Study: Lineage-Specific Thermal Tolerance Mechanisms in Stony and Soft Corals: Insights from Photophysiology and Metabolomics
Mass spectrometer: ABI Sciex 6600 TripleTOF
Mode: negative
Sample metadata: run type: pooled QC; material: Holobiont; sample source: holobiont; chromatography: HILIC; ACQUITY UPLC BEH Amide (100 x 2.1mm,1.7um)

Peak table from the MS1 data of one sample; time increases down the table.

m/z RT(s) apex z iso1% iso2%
280.083 129 2.2e6 - - -
94.030 129 1.1e6 - - -
232.009 129 7.3e5 - - -
525.270 129 6.8e5 - - -
233.013 130 4.0e6 - - -
814.606 130 1.8e6 1 67 -
189.060 130 7.7e5 - - -
139.051 130 7.0e5 - - -
221.057 130 7.0e5 - - -
694.529 131 2.4e6 - - -
241.072 131 2.2e6 - - -
782.534 131 1.5e6 - - -
377.120 131 1.2e6 - - -
480.163 131 1.1e6 - - -
92.034 131 9.9e5 - - -
367.127 131 9.3e5 - - -
997.556 131 4.0e6 1 55 23
178.062 131 3.4e6 - - -
151.051 131 2.4e6 - - -
242.176 131 1.8e6 - - -
208.048 131 1.2e6 - - -
796.592 131 1.2e6 - - -
359.099 131 1.1e6 - - -
172.007 131 1.1e6 - - -
97.004 131 8.5e5 - - -
79.030 132 1.0e7 - - -
408.040 132 7.5e6 - - -
653.503 132 4.3e6 1 43 -
72.993 132 2.3e6 - - -
513.355 132 1.7e6 - - -
294.119 132 1.5e6 - - -
128.035 132 1.0e6 - - -
320.053 132 8.7e5 - - -
160.033 132 7.6e5 - - -
510.173 133 1.3e7 1 27 5
487.331 133 9.6e6 1 25 -
78.919 133 8.0e6 - - -
112.040 133 8.0e6 - - -
120.009 133 7.7e6 - - -
460.320 133 4.3e6 1 25 -
166.051 133 4.3e6 - - -
342.034 133 2.7e6 - - -
666.498 133 2.6e6 - - -
227.997 133 1.7e6 - - -
157.087 133 1.5e6 - - -
491.222 133 1.5e6 - - -
210.060 133 1.3e6 - - -
400.102 133 1.2e6 - - -
263.023 133 1.1e6 - - -
177.031 133 1.0e6 - - -
211.098 133 9.4e5 - - -
531.183 133 9.1e5 - - -
125.036 133 8.9e5 - - -
886.619 133 8.0e5 - - -
133.004 133 7.9e5 - - -
178.051 133 7.8e5 - - -
152.047 133 7.2e5 - - -
277.217 133 7.0e5 - - -
1069.556 133 8.7e6 1 66 34
309.134 133 5.4e6 1 19 -
205.062 133 3.5e6 - - -
279.066 133 3.4e6 - - -
969.524 133 1.2e6 - - -
98.036 133 8.7e5 - - -
509.289 133 8.4e5 - - -
542.200 133 8.4e5 - - -
792.555 133 8.0e5 - - -
237.089 133 7.7e5 - - -
142.041 134 1.3e6 - - -
335.223 134 1.0e6 - - -
134.047 134 8.9e5 - - -
254.055 134 8.5e5 - - -
115.030 135 1.2e6 - - -
85.001 135 1.0e6 - - -
123.020 135 1.0e6 - - -
828.598 135 8.2e5 - - -
132.082 135 7.7e6 1 12 -
176.072 135 2.8e6 - - -
798.611 135 1.5e6 - - -
252.055 135 1.3e6 - - -
86.001 135 1.2e6 - - -
418.021 135 1.1e6 - - -
159.020 135 7.3e5 - - -
105.046 136 3.1e6 - - -
164.002 136 2.6e6 - - -
331.115 136 2.5e6 - - -
200.057 136 1.5e6 - - -
898.545 136 1.4e6 - - -
171.068 136 1.1e6 - - -
142.051 136 9.7e5 - - -
537.489 136 9.6e5 - - -
156.057 136 9.3e5 - - -
762.508 136 8.2e5 - - -
190.018 137 4.6e6 - - -
936.576 137 2.3e6 - - -
203.083 137 2.0e6 - - -
919.560 137 1.7e6 - - -
862.540 137 1.6e6 - - -
119.025 137 1.3e6 - - -
674.478 137 7.8e5 - - -
772.584 137 7.0e5 - - -
268.083 137 1.6e6 - - -
240.019 137 1.4e6 - - -
246.062 137 1.1e6 - - -
352.221 137 9.6e5 - - -
523.473 137 9.3e5 - - -
93.009 138 1.2e7 - - -
930.610 138 4.8e6 1 57 -
380.110 138 4.2e6 - - -
240.028 138 1.0e6 - - -
798.529 138 1.0e6 - - -
1043.542 138 1.0e6 - - -
637.288 138 9.9e5 - - -
240.052 138 8.6e5 - - -
225.077 138 8.4e5 - - -
159.068 138 8.2e5 - - -
91.030 139 1.4e7 - - -
183.103 139 8.4e6 1 13 -
330.083 139 4.4e6 - - -
312.073 139 3.6e6 - - -
224.068 139 3.2e6 - - -
913.595 139 3.0e6 1 68 -
527.371 139 1.9e6 - - -
800.568 139 1.2e6 - - -
555.229 139 1.1e6 - - -
222.041 139 1.0e6 - - -
87.020 139 1.1e7 - - -
106.041 139 1.0e7 - - -
214.072 139 5.0e6 - - -
283.264 139 3.8e6 1 21 -
802.583 139 1.4e6 - - -
784.514 139 1.0e6 - - -
555.341 139 1.0e6 - - -
495.442 139 1.0e6 - - -
555.240 139 8.3e5 - - -
531.183 139 7.7e5 - - -
107.025 140 1.8e6 - - -
508.413 140 1.4e6 - - -
850.598 140 1.4e6 - - -
126.056 140 1.3e6 - - -
96.045 140 1.3e6 - - -
224.093 140 7.8e5 - - -
1017.525 140 7.6e5 - - -
112.004 140 7.5e5 - - -
315.062 140 7.3e5 - - -
710.524 141 6.5e6 1 40 -
353.233 141 3.0e6 - - -
794.609 141 2.9e6 1 48 -
857.599 141 2.7e6 - - -
497.325 141 1.2e6 - - -
74.025 141 1.2e6 - - -
833.584 141 9.5e5 - - -
117.046 141 8.1e5 - - -
284.125 141 4.4e6 - - -
524.189 141 3.6e6 - - -
852.614 141 3.4e6 - - -
835.600 141 2.9e6 1 44 -
778.576 141 2.8e6 - - -
735.534 141 2.7e6 - - -
257.114 141 2.6e6 - - -
851.591 141 2.6e6 - - -
779.581 141 2.6e6 - - -
864.623 141 2.4e6 1 49 -
764.561 141 1.8e6 1 50 -
821.620 141 1.5e6 - - -
709.517 141 1.5e6 - - -
94.960 141 1.3e6 - - -
880.617 141 1.2e6 - - -
899.631 141 9.1e5 - - -
772.529 141 8.4e5 - - -
707.502 141 7.6e5 - - -
840.615 142 1.2e7 - - -
766.577 142 7.8e6 1 54 -
823.599 142 6.2e6 1 50 -
494.397 142 4.2e6 1 27 -
868.605 142 3.9e6 1 59 -
864.577 142 3.5e6 1 50 -
776.560 142 2.8e6 1 53 -
669.498 142 2.7e6 - - -
303.233 142 2.7e6 - - -
794.569 142 2.6e6 1 47 -
467.386 142 2.5e6 - - -
866.588 142 2.4e6 1 58 -
165.092 142 2.3e6 - - -
847.560 142 2.3e6 1 60 -
541.267 142 1.6e6 - - -
86.025 142 1.5e6 - - -
793.556 142 9.3e5 - - -
83.395 142 9.0e5 - - -
489.346 142 8.6e5 - - -
239.140 142 8.1e5 - - -
335.223 142 6.8e5 - - -
826.598 143 1.4e7 1 65 -
748.529 143 1.1e7 1 44 -
809.582 143 9.0e6 1 56 20
736.532 143 5.3e6 1 47 -
746.514 143 3.7e6 1 52 -
95.025 143 2.3e6 - - -
774.545 143 2.3e6 1 50 -
579.305 143 1.8e6 - - -
849.575 143 1.7e6 - - -
791.545 143 1.7e6 - - -
807.565 143 1.3e6 - - -
234.041 143 1.2e6 - - -
152.047 143 1.0e6 - - -
295.094 143 8.3e5 - - -
858.610 143 1.5e7 1 57 17
752.559 143 1.4e7 1 47 15
623.330 143 1.1e7 1 37 8
556.216 143 6.2e6 1 27 -
840.574 143 5.3e6 - - -
682.493 143 3.5e6 - - -
997.556 143 3.3e6 - - -
823.558 143 3.2e6 - - -
120.057 143 2.2e6 - - -
255.088 143 1.7e6 - - -
169.098 143 1.7e6 - - -
734.514 143 1.4e6 - - -
499.339 143 1.3e6 - - -
243.099 143 1.2e6 - - -
708.507 143 1.0e6 - - -
355.115 143 8.4e5 - - -
161.036 143 8.1e5 - - -
784.574 144 7.7e6 1 71 26
842.594 144 7.4e6 1 46 -
722.514 144 4.9e6 1 46 -
739.515 144 3.2e6 - - -
800.581 144 3.2e6 - - -
376.034 144 2.2e6 - - -
85.007 144 2.0e6 - - -
126.905 144 1.7e6 - - -
838.561 144 1.2e6 - - -
173.036 144 1.2e6 - - -
238.012 144 1.1e6 - - -
327.233 144 1.1e6 - - -
781.553 144 1.0e6 - - -
96.057 144 9.1e5 - - -
902.612 144 8.9e5 - - -
133.016 144 8.4e5 - - -
781.280 144 7.5e5 - - -
266.151 144 7.4e5 - - -
462.335 144 6.9e5 - - -
720.498 145 4.1e6 1 36 -
726.546 145 4.1e6 1 43 -
728.560 145 2.6e6 1 47 -
478.365 145 2.3e6 - - -
808.587 145 1.8e6 - - -
783.570 145 1.7e6 - - -
451.354 145 1.5e6 - - -
788.523 145 1.4e6 - - -
256.236 145 1.0e6 - - -
270.110 145 9.4e5 - - -
884.608 145 9.2e5 - - -
466.365 145 1.5e7 1 29 -
844.608 145 8.6e6 1 46 -
770.571 145 7.8e6 1 47 -
439.354 145 7.7e6 1 32 -
768.552 145 4.1e6 1 66 -
825.576 145 3.8e6 - - -
828.603 145 3.6e6 - - -
790.539 145 3.5e6 - - -
142.087 145 3.5e6 - - -
159.103 145 3.3e6 - - -
829.612 145 3.1e6 - - -
792.555 145 2.6e6 - - -
497.168 145 2.1e6 - - -
249.078 145 1.4e6 - - -
620.231 145 1.2e6 - - -
738.544 145 1.2e6 - - -
85.007 145 9.2e5 - - -
266.067 145 9.1e5 - - -
292.913 145 7.1e5 - - -
766.539 146 1.1e7 1 45 -
764.523 146 1.0e7 1 46 -
846.625 146 3.4e6 1 34 -
830.584 146 2.3e6 1 52 -
832.608 146 2.1e6 1 52 -
124.004 146 2.1e6 - - -
756.555 146 1.7e6 1 64 -
969.521 146 1.6e6 1 57 -
174.044 146 1.5e6 - - -
279.233 146 1.2e6 - - -
139.051 146 9.1e5 - - -
97.004 146 8.1e5 - - -
555.341 146 7.5e5 - - -
801.577 147 1.4e7 1 45 -
667.410 147 6.8e6 1 43 12
724.530 147 4.9e6 1 44 -
762.507 147 3.2e6 1 49 -
814.559 147 3.1e6 1 35 -
758.570 147 2.7e6 1 39 -
699.493 147 1.8e6 - - -
803.598 147 1.7e6 - - -
821.566 147 1.4e6 - - -
664.420 147 1.4e6 - - -
813.580 147 1.3e6 - - -
819.551 147 9.5e5 - - -
674.479 147 8.7e5 - - -
72.009 147 8.5e5 - - -
505.158 147 7.3e5 - - -
742.540 147 1.5e7 1 51 -
799.561 147 1.1e7 1 52 -
804.574 147 2.6e6 1 70 -
463.283 147 1.8e6 - - -
525.193 147 1.2e6 - - -
469.294 147 1.2e6 - - -
787.561 147 1.1e6 - - -
712.528 147 1.1e6 - - -
221.057 147 8.9e5 - - -
730.575 147 8.5e5 - - -
180.030 148 7.8e6 - - -
120.009 148 6.3e6 - - -
241.072 148 4.7e6 2 21 -
166.051 148 4.2e6 - - -
797.546 148 2.5e6 - - -
281.249 148 1.5e6 - - -
730.538 148 1.3e6 - - -
182.046 148 1.2e6 - - -
166.014 148 1.0e6 - - -
231.088 148 9.2e5 - - -
73.041 148 9.1e5 - - -
309.109 148 8.6e5 - - -
340.899 148 7.5e5 - - -
237.089 148 7.4e5 - - -
740.524 149 5.6e6 1 46 -
870.624 149 2.9e6 1 50 -
796.588 149 1.9e6 1 50 -
491.222 149 1.9e6 - - -
853.609 149 1.9e6 - - -
716.524 149 1.9e6 - - -
790.562 149 1.4e6 - - -
438.334 149 9.5e6 1 29 -
411.323 149 6.1e6 - - -
489.347 149 4.7e6 - - -
141.017 149 4.5e6 - - -
462.335 149 3.0e6 - - -
119.036 149 1.9e6 - - -
900.597 149 1.1e6 - - -
216.981 149 8.8e5 - - -
82.030 150 4.4e6 - - -
82.041 150 4.0e6 - - -
113.036 150 2.5e6 - - -
738.508 150 2.5e6 - - -
118.041 150 2.1e6 - - -
250.095 150 1.6e6 - - -
796.512 150 1.3e6 - - -
497.325 150 1.1e6 - - -
787.514 150 8.6e5 - - -
156.057 150 8.2e5 - - -
360.039 150 3.4e6 - - -
280.058 150 2.5e6 - - -
181.062 150 1.7e6 - - -
542.200 150 1.2e6 - - -
559.474 150 1.2e6 - - -
714.508 150 8.0e5 - - -
310.116 150 7.9e5 - - -
812.582 151 2.2e6 - - -
886.619 151 2.2e6 - - -
234.065 151 1.4e6 - - -
183.016 151 1.3e6 - - -
481.293 151 1.2e6 - - -
884.539 151 8.9e5 - - -
153.031 151 7.8e5 - - -
80.002 151 7.6e5 - - -
316.067 151 7.6e5 - - -
484.194 151 7.6e5 - - -
183.067 151 6.8e5 - - -
88.015 151 6.7e5 - - -
99.020 152 1.1e7 - - -
699.360 152 6.4e6 - - -
782.534 152 5.5e6 1 40 20
301.217 152 4.0e6 - - -
681.349 152 1.5e6 - - -
228.161 152 1.4e6 - - -
193.087 152 9.3e5 - - -
334.105 152 8.3e5 - - -
125.036 152 8.2e5 - - -
295.094 152 8.0e5 - - -
155.021 152 7.1e5 - - -
107.044 152 6.8e5 - - -
99.009 152 5.8e6 - - -
397.135 152 5.4e6 1 24 -
725.211 152 2.4e6 1 63 -
991.570 152 1.7e6 - - -
311.296 152 1.6e6 - - -
798.528 152 1.4e6 - - -
989.549 152 1.4e6 1 56 -
579.284 152 1.1e6 - - -
480.310 152 1.1e6 - - -
406.126 152 1.0e6 - - -
85.008 152 1.0e6 - - -
865.510 152 9.4e5 - - -
216.998 152 9.1e5 - - -
929.527 153 7.9e6 1 51 -
204.051 153 5.9e6 - - -
673.345 153 5.5e6 1 39 29
627.285 153 5.3e6 1 35 -
275.202 153 5.3e6 1 21 -
418.021 153 4.6e6 - - -
267.047 153 3.7e6 - - -
